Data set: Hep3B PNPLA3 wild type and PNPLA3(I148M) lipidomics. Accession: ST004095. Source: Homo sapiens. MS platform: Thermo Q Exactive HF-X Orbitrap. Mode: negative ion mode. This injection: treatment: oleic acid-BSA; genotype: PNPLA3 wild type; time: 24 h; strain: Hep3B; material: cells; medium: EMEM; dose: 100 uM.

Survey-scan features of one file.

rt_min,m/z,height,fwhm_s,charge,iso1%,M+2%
15.76,1095.8538,3.0e5,11,-,-,-
15.76,709.6464,3.0e5,19,1,54,-
15.76,1055.6198,2.0e5,14,1,63,-
15.76,941.6379,1.9e5,13,1,73,-
15.76,769.5717,1.8e5,21,-,-,-
15.76,811.5817,1.5e5,21,1,55,-
15.76,481.3323,1.5e5,20,1,41,-
15.76,858.1244,1.4e5,9,-,-,-
15.76,743.5957,1.3e5,21,-,-,-
15.76,1673.3635,1.3e5,6,-,-,-
15.76,1123.6084,1.3e5,13,-,-,-
15.76,915.6318,1.1e5,25,1,49,-
15.76,875.6707,1.1e5,16,-,-,-
15.76,214.4765,1.1e5,5,-,-,-
15.76,1097.8594,9.7e4,13,-,-,-
15.76,214.4186,8.7e4,14,-,-,-
15.76,214.4247,7.5e4,17,-,-,-
15.76,727.5988,7.2e4,5,-,-,-
15.76,214.6699,6.2e4,13,-,-,-
15.76,841.6249,5.8e4,22,-,-,-
15.76,983.6190,5.4e4,20,-,-,-
15.77,777.6349,3.0e5,30,1,47,-
15.77,581.5268,2.1e5,21,-,-,-
15.77,1738.3369,1.4e5,12,1,103,67
15.77,649.5136,1.2e5,66,-,-,-
15.77,1585.2591,7.5e4,8,-,-,-
15.77,1076.8874,7.0e4,8,-,-,-
15.77,539.5047,7.0e4,94,-,-,-
15.77,666.5100,6.2e4,83,-,-,-
15.77,214.6751,5.8e4,9,-,-,-
15.77,1874.3093,5.1e4,8,-,-,-
15.77,791.6109,5.0e4,10,-,-,-
15.77,595.3250,4.6e4,21,-,-,-
15.77,265.1479,4.1e4,10,-,-,-
15.79,677.5450,2.0e5,67,-,-,-
15.79,850.6506,5.7e4,11,-,-,-
15.80,1096.8558,2.2e5,13,-,-,-
15.80,701.5845,2.1e5,26,-,-,-
15.80,928.6723,1.4e5,12,-,-,-
15.80,983.8406,8.7e4,8,1,88,-
15.80,500.4387,7.2e4,16,-,-,-
15.80,910.6933,7.0e4,12,-,-,-
15.80,1051.8267,6.0e4,6,-,-,-
15.80,842.6313,5.6e4,22,-,-,-
15.80,297.1621,5.5e4,25,-,-,-
15.80,851.3912,5.5e4,14,-,-,-
15.80,235.9316,4.0e4,17,-,-,-
15.82,908.5623,1.2e5,8,1,42,-
15.82,1611.2783,1.2e5,6,1,95,60
15.82,989.6393,8.7e4,13,-,-,-
15.82,870.6674,7.8e4,9,-,-,-
15.82,1586.2661,7.4e4,4,-,-,-
15.82,454.4347,5.9e4,26,-,-,-
15.82,917.6342,5.6e4,4,-,-,-
15.82,513.4513,5.5e4,18,-,-,-
15.82,1198.6168,5.1e4,11,-,-,-
15.82,742.5397,4.9e4,40,-,-,-
15.83,462.3227,7.9e4,23,-,-,-
15.83,795.5893,7.1e4,37,-,-,-
15.83,860.5926,6.2e4,12,-,-,-
15.83,1120.7759,6.2e4,6,-,-,-
15.83,269.2124,5.0e4,11,-,-,-
15.83,773.6352,5.0e4,11,-,-,-
15.83,674.6098,4.9e4,5,-,-,-
15.83,215.1285,4.6e4,9,-,-,-
15.83,658.4775,4.5e4,42,-,-,-
15.83,674.4851,4.4e4,8,-,-,-
15.83,285.2072,4.1e4,10,-,-,-
15.83,900.5975,4.1e4,29,-,-,-
15.85,934.5783,1.3e5,7,-,-,-
15.85,928.5620,7.8e4,6,-,-,-
15.85,857.1955,6.0e4,6,-,-,-
15.85,680.5757,5.9e4,6,-,-,-
15.85,267.0099,4.0e4,29,-,-,-
15.85,1259.5832,3.9e4,4,-,-,-
15.86,654.5604,1.9e5,5,1,37,36
15.86,691.5677,1.8e5,8,1,57,-
15.86,681.5788,1.7e5,6,1,53,-
15.86,473.2825,1.3e5,23,-,-,-
15.86,1234.7644,1.2e5,5,1,60,-
15.86,644.5980,1.2e5,5,-,-,-
15.86,738.5854,1.2e5,7,1,40,-
15.86,1409.8867,8.1e4,5,-,-,-
15.86,1353.8612,7.9e4,5,1,96,-
15.86,1467.8545,7.3e4,5,1,96,-
15.86,367.2642,7.1e4,8,-,-,-
15.86,707.5951,5.6e4,5,-,-,-
15.86,779.5666,4.7e4,10,-,-,-
15.86,297.2434,3.9e4,19,-,-,-
15.88,618.5827,2.1e5,6,1,60,-
15.88,582.5300,6.7e4,14,-,-,-
15.88,670.5995,6.5e4,4,-,-,-
15.89,896.6436,3.4e5,6,1,57,16
15.89,746.5711,2.3e5,8,1,58,-
15.89,818.6302,1.2e5,17,1,63,-
15.89,716.6180,5.7e4,8,-,-,-
15.89,880.6868,3.6e4,4,-,-,-
15.91,1198.8038,1.4e5,6,1,51,-
15.91,782.6510,1.1e5,6,-,-,-
15.92,928.6262,1.3e5,22,1,66,-
15.92,1222.8043,1.2e5,6,1,77,-
15.94,870.6219,2.9e5,14,1,55,-
15.94,825.6221,2.2e5,13,1,40,-
15.94,581.1382,4.2e4,11,-,-,-
15.94,856.6617,4.0e4,7,-,-,-
15.94,872.5647,3.8e4,44,-,-,-
15.95,916.6020,1.8e5,6,1,57,-
15.95,1644.3342,6.9e4,11,-,-,-
15.95,863.6474,6.6e4,18,-,-,-
15.95,984.5938,5.4e4,4,-,-,-
15.95,856.6061,4.2e4,10,-,-,-
15.95,243.1600,3.9e4,26,-,-,-
15.95,315.2538,3.7e4,42,-,-,-
15.97,868.6439,1.6e5,17,1,54,-
15.97,954.6424,1.2e5,16,-,-,-
15.97,685.5060,7.8e4,34,-,-,-
15.98,430.0690,5.1e4,47,-,-,-
15.98,789.5488,4.8e4,23,-,-,-
15.98,356.1441,4.3e4,8,-,-,-
15.98,777.5479,4.2e4,26,-,-,-
15.98,951.6776,4.1e4,11,1,84,-
16.00,862.6447,2.4e5,26,-,-,-
16.00,773.6446,6.8e4,20,-,-,-
16.00,214.4759,6.1e4,12,-,-,-
16.00,1645.3388,5.4e4,11,1,82,-
16.00,280.9829,5.2e4,51,-,-,-
16.00,1163.7512,5.0e4,19,-,-,-
16.00,945.6395,4.3e4,20,-,-,-
16.00,996.6128,4.0e4,20,-,-,-
16.00,1022.6286,3.7e4,12,-,-,-
16.01,874.6305,1.8e5,7,1,74,18
16.01,968.6378,1.4e5,19,-,-,-
16.01,961.6197,1.2e5,13,1,47,-
16.01,895.6628,7.7e4,19,-,-,-
16.01,1036.6260,7.6e4,16,-,-,-
16.01,1029.6050,7.2e4,15,-,-,-
16.01,1013.6270,4.2e4,6,-,-,-
16.03,657.4744,9.5e4,70,-,-,-
16.03,407.1687,8.0e4,77,-,-,-
16.03,1103.6096,6.3e4,13,-,-,-
16.03,821.6315,6.0e4,17,1,53,92
16.03,836.6283,5.4e4,17,-,-,-
16.03,742.5740,5.3e4,12,-,-,-
16.03,1097.5909,5.0e4,14,-,-,-
16.03,917.6961,4.9e4,8,-,-,-
16.04,782.6122,1.2e5,16,1,38,-
16.04,708.5759,1.2e5,7,1,47,-
16.04,640.5889,1.1e5,7,1,48,-
16.04,868.6890,4.4e4,5,-,-,-
16.06,778.6166,2.7e5,4,1,48,-
16.06,967.6350,2.5e5,18,-,-,-
16.06,772.6412,1.8e5,17,-,-,-
16.06,1035.6222,1.1e5,15,-,-,-
16.06,733.5795,8.5e4,5,-,-,-
16.06,955.6446,6.8e4,16,-,-,-
16.06,969.6422,5.8e4,15,-,-,-
16.06,215.0919,3.6e4,14,-,-,-
16.06,832.1027,3.6e4,10,-,-,-
16.07,710.6267,1.5e5,6,1,62,-
16.07,894.6596,1.5e5,19,-,-,-
16.07,818.5907,7.2e4,11,1,49,-
16.07,674.4842,5.2e4,8,-,-,-
16.09,786.6022,8.8e4,9,1,63,-
16.09,846.6161,5.7e4,21,-,-,-
16.09,831.7323,5.6e4,8,-,-,-
16.09,1237.8152,4.2e4,5,-,-,-
16.10,834.6224,3.1e5,21,1,56,-
16.10,269.2123,3.9e4,36,-,-,-
16.12,760.6084,2.8e5,5,1,59,-
16.12,692.6197,2.1e5,6,1,55,-
16.12,936.6715,1.2e5,20,-,-,-
16.12,1004.7254,1.2e5,6,1,56,-
16.12,1519.8449,7.5e4,5,1,63,-
16.12,1373.8438,5.6e4,5,1,77,-
16.12,1467.8301,4.4e4,5,-,-,-
16.13,632.5987,2.1e5,5,1,32,-
16.13,695.5952,1.9e5,6,1,43,-
16.13,1337.8655,1.5e5,7,1,65,31
16.13,629.4431,5.6e4,18,-,-,-
16.13,228.9633,3.8e4,37,-,-,-
16.15,668.5762,2.0e5,6,1,49,34
16.15,792.5830,1.2e5,5,1,49,-
16.15,912.6701,1.0e5,29,-,-,-
16.15,216.8792,8.3e4,28,-,-,-
16.15,1189.7663,6.5e4,7,1,49,-
16.15,743.6332,4.5e4,25,-,-,-
16.16,662.6098,1.6e5,5,1,48,-
16.16,1264.7764,1.4e5,5,1,84,31
16.16,922.6604,1.2e5,5,1,50,-
16.16,1150.7818,1.0e5,7,1,68,-
16.16,808.6685,5.1e4,4,-,-,-
16.16,839.6217,5.0e4,12,-,-,-
16.16,1332.7618,4.4e4,4,-,-,-
16.18,890.5889,2.1e5,6,1,59,30
16.18,958.5767,5.1e4,6,1,76,-
16.18,713.5376,4.5e4,32,-,-,-
16.18,1026.5639,4.2e4,4,-,-,-
16.19,937.6751,6.4e4,23,-,-,-
16.21,684.6154,4.5e4,7,-,-,-
16.22,1206.8101,2.4e5,7,1,63,22
16.22,752.6023,5.7e4,5,1,38,-
16.24,764.6034,1.6e5,7,1,49,-
16.24,696.6161,7.7e4,5,1,42,-
16.24,694.5960,3.9e4,11,-,-,-
16.25,693.6230,7.7e4,5,-,-,-
16.27,778.6394,6.2e4,20,-,-,-
16.28,224.8799,6.1e4,31,-,-,-
16.30,799.6645,4.5e4,11,1,44,-
16.31,868.6889,1.1e5,7,1,65,-
16.31,642.5602,4.1e4,8,-,-,-
16.33,704.6205,2.5e5,7,1,56,13
16.33,772.6086,2.2e5,5,1,43,-
16.33,750.5863,5.6e4,5,-,-,-
16.34,747.6169,1.5e5,17,1,28,-
16.34,719.5863,9.3e4,26,-,-,-
16.34,682.5985,5.9e4,6,1,37,-
16.36,860.5921,7.6e4,27,-,-,-
16.36,928.6775,4.7e4,19,-,-,-
16.36,710.6279,4.2e4,5,1,69,-
16.37,275.0763,4.0e4,32,-,-,-
16.39,1102.7225,6.2e4,7,1,72,-
16.39,734.5934,4.9e4,6,-,-,-
16.39,989.7345,3.7e4,6,-,-,-
16.40,1051.8274,8.4e4,7,1,67,-
16.42,850.6330,1.6e5,8,1,57,-
16.42,983.8398,1.2e5,8,1,82,18
16.42,666.6041,4.7e4,10,-,-,-
16.43,812.6190,2.1e5,7,-,-,-
16.43,1221.8202,1.0e5,6,1,74,35
16.45,1316.7676,1.7e5,5,1,59,33
16.45,711.5599,5.6e4,12,-,-,-
16.45,1310.7491,5.5e4,4,1,30,-
16.45,1176.8181,3.8e4,5,-,-,-
16.45,457.3884,3.7e4,10,-,-,-
16.46,830.5966,2.9e5,22,-,-,-
16.46,1134.7864,2.2e5,5,1,63,19
16.46,555.4984,1.3e5,12,1,58,-
16.46,1170.7660,1.0e5,6,1,85,65
16.46,1384.7544,8.1e4,5,1,61,-
16.46,485.4197,6.5e4,6,1,42,-
16.46,236.1052,6.4e4,10,-,-,-
16.46,500.4386,6.1e4,10,-,-,-
16.46,221.1544,5.9e4,10,-,-,-
16.46,294.1793,5.6e4,8,-,-,-
16.46,538.5287,5.5e4,17,-,-,-
16.46,1197.7852,4.8e4,5,1,59,-
16.46,248.8865,4.5e4,25,-,-,-
16.46,667.5518,4.3e4,10,-,-,-
16.46,1264.7532,4.1e4,6,1,96,-
16.48,693.5691,1.6e5,5,1,36,-
16.48,737.5762,1.4e5,7,1,42,-
16.48,481.3322,1.1e5,10,1,38,-
16.48,583.5301,9.7e4,10,1,43,-
16.48,710.6506,6.4e4,15,-,-,-
16.48,541.4832,5.4e4,7,1,38,-
16.48,277.1444,3.9e4,9,-,-,-
16.49,250.9643,8.2e4,16,-,-,-
16.49,248.9450,5.5e4,15,-,-,-
16.49,249.0302,4.1e4,14,-,-,-
16.49,299.2590,3.9e4,36,-,-,-
16.51,760.6085,2.6e5,6,1,66,-
16.51,646.6140,4.5e4,4,-,-,-
16.51,796.6684,4.2e4,5,-,-,-
16.52,910.6588,1.6e5,7,1,49,-
16.52,668.5770,1.0e5,5,1,56,32
16.52,632.5988,8.4e4,5,1,31,-
16.52,939.6799,7.9e4,17,1,56,-
16.54,874.7002,1.0e5,5,1,59,-
16.54,695.5957,8.4e4,5,-,-,-
16.56,779.5492,4.5e4,4,-,-,-
16.56,898.6998,4.4e4,5,1,67,-
16.57,650.6106,4.8e4,5,-,-,-
16.59,708.6152,4.4e4,6,-,-,-
16.59,242.9945,4.2e4,28,-,-,-
16.60,730.5763,2.4e5,7,1,46,16
16.60,776.6019,6.7e4,6,-,-,-
16.60,348.9541,4.0e4,39,-,-,-
16.62,824.6182,1.7e5,6,1,53,-
16.62,786.6020,1.5e5,11,-,-,-
16.62,227.9815,3.6e4,11,-,-,-
16.63,221.8784,6.9e4,4,-,-,-
16.65,824.5789,4.7e4,6,-,-,-
16.65,720.5889,4.4e4,10,-,-,-
16.66,624.5934,2.3e5,5,1,45,-
16.66,787.6061,8.4e4,12,-,-,-
16.66,874.6543,4.6e4,13,-,-,-
16.68,666.6010,2.1e5,5,-,-,-
16.68,214.4737,1.3e5,9,-,-,-
16.68,728.6416,1.2e5,5,1,49,-
16.68,692.9514,1.1e5,5,-,-,-
16.68,796.6294,1.0e5,5,-,-,-
16.68,339.1998,9.7e4,253,-,-,-
16.68,790.6028,9.2e4,5,1,51,-
16.68,692.2727,9.0e4,5,-,-,-
16.68,760.9893,6.0e4,5,-,-,-
16.68,791.5377,5.5e4,6,-,-,-
16.68,385.9386,5.3e4,16,-,-,-
16.68,302.8333,4.2e4,8,-,-,-
16.69,1340.2419,2.2e5,5,1,72,-
16.69,1330.2117,1.4e5,4,1,82,58
16.69,693.5526,1.2e5,5,-,-,-
16.69,697.9624,1.1e5,5,-,-,-
16.69,411.3845,1.0e5,7,-,-,-
16.69,582.8808,7.2e4,7,-,-,-
16.69,588.8978,6.9e4,19,-,-,-
16.69,302.8295,5.9e4,10,-,-,-
16.69,859.6306,5.7e4,8,-,-,-
16.69,654.6051,5.3e4,6,-,-,-
16.69,372.9014,5.1e4,29,-,-,-
16.69,312.1719,4.8e4,47,-,-,-
16.69,206.9419,4.8e4,21,-,-,-
16.69,329.2332,4.2e4,9,-,-,-
16.71,778.6575,2.0e5,5,1,66,-
16.71,981.6505,1.4e5,15,-,-,-
16.71,1049.6379,1.0e5,12,-,-,-
16.71,498.1533,5.0e4,26,-,-,-
16.71,1086.7298,4.9e4,10,-,-,-
16.71,722.5907,4.6e4,8,-,-,-
16.71,230.9859,3.8e4,19,-,-,-
16.72,786.6595,6.9e4,16,-,-,-
16.74,203.9406,5.5e4,10,-,-,-
16.75,836.6168,3.0e5,6,1,46,18
16.75,915.6703,5.6e4,16,-,-,-
16.75,1001.8419,5.2e4,5,-,-,-
16.75,1117.6254,4.3e4,12,-,-,-
16.75,874.5948,3.9e4,5,-,-,-
16.77,785.6534,1.3e5,17,-,-,-
16.77,991.9027,9.9e4,8,1,80,-
16.77,826.6787,9.8e4,6,1,58,-
16.77,940.6713,9.0e4,5,1,62,-
16.77,982.6545,7.1e4,17,-,-,-
16.77,1125.8475,5.8e4,5,-,-,-
16.77,732.5912,4.9e4,7,-,-,-
16.79,1059.8903,9.5e4,6,1,80,-
16.79,862.6577,3.6e4,6,-,-,-
16.80,914.6665,2.1e5,16,-,-,-
16.80,758.6080,1.2e5,7,1,51,-
16.80,900.6523,7.4e4,6,1,61,-
16.80,723.5930,4.9e4,4,-,-,-
16.80,275.0763,4.3e4,36,-,-,-
16.80,1097.8600,3.9e4,32,-,-,-
16.82,1191.7812,4.3e4,10,-,-,-
16.82,797.6518,4.3e4,6,-,-,-
16.83,1182.8076,3.9e4,6,-,-,-
16.83,1050.6424,3.8e4,12,-,-,-
16.85,882.7037,2.0e5,6,1,58,-
16.85,640.5805,1.1e5,5,1,30,35
16.85,764.5869,6.3e4,4,-,-,-
16.85,705.5762,6.3e4,21,1,52,-
16.85,950.6911,5.0e4,4,-,-,-
16.86,300.0964,1.4e5,109,-,-,-
16.86,674.4845,3.9e4,15,-,-,-
16.88,620.5983,3.5e5,6,1,48,9
16.88,780.5820,3.2e5,6,1,53,-
16.88,708.6083,4.5e4,11,-,-,-
16.88,702.5218,3.7e4,5,-,-,-
16.89,786.6254,3.5e5,7,1,51,19
16.89,809.6392,9.7e4,7,1,50,-
16.89,741.6523,9.2e4,7,-,-,-
16.92,853.6513,4.3e4,4,-,-,-
16.94,824.6191,7.5e4,7,1,59,-
16.94,1057.7480,6.8e4,9,1,69,-
16.94,764.6057,6.3e4,6,-,-,-
16.96,894.6203,3.4e5,7,1,43,15
16.96,762.6001,2.0e5,14,-,-,-
16.96,962.6081,1.2e5,6,1,49,-
16.96,241.9960,1.1e5,88,-,-,-
16.96,1030.5956,5.0e4,7,-,-,-
16.96,795.5879,4.6e4,36,-,-,-
16.96,844.6446,4.0e4,28,-,-,-
16.96,840.6213,3.7e4,24,-,-,-
16.97,748.6085,1.4e5,7,1,44,-
16.97,1194.8098,1.4e5,6,1,69,29
16.97,680.6199,1.1e5,7,1,49,-
16.97,696.6110,6.4e4,8,-,-,-
16.97,796.6297,5.1e4,9,-,-,-
16.97,1098.5826,4.5e4,5,-,-,-
16.97,248.8887,3.7e4,48,-,-,-
16.99,774.6238,3.5e5,6,1,50,12
16.99,1083.7633,2.3e5,9,1,66,25
16.99,723.6259,5.1e4,6,-,-,-
16.99,697.6127,4.7e4,6,-,-,-
17.04,942.6203,4.9e4,6,-,-,-
17.04,812.5850,4.3e4,140,-,-,-
17.04,385.9387,4.2e4,33,-,-,-
17.04,249.0340,3.8e4,54,-,-,-
17.05,810.6823,2.2e5,6,1,57,15
17.05,249.0298,3.7e4,14,-,-,-
17.06,992.6635,9.9e4,6,1,51,-
17.06,848.6554,9.5e4,4,1,41,-
17.06,970.6668,6.0e4,4,1,57,-
17.08,774.6017,2.2e5,6,1,36,-
17.08,747.6158,1.7e5,58,-,-,-
17.08,368.9615,9.3e4,32,-,-,-
17.08,920.6760,7.3e4,21,1,67,-
17.08,771.6393,6.2e4,7,1,68,72
17.10,766.6187,1.3e5,6,1,56,-
17.10,698.6310,1.2e5,4,-,-,-
17.10,1411.9043,6.5e4,9,1,71,-
17.11,520.9100,1.4e5,31,-,-,-
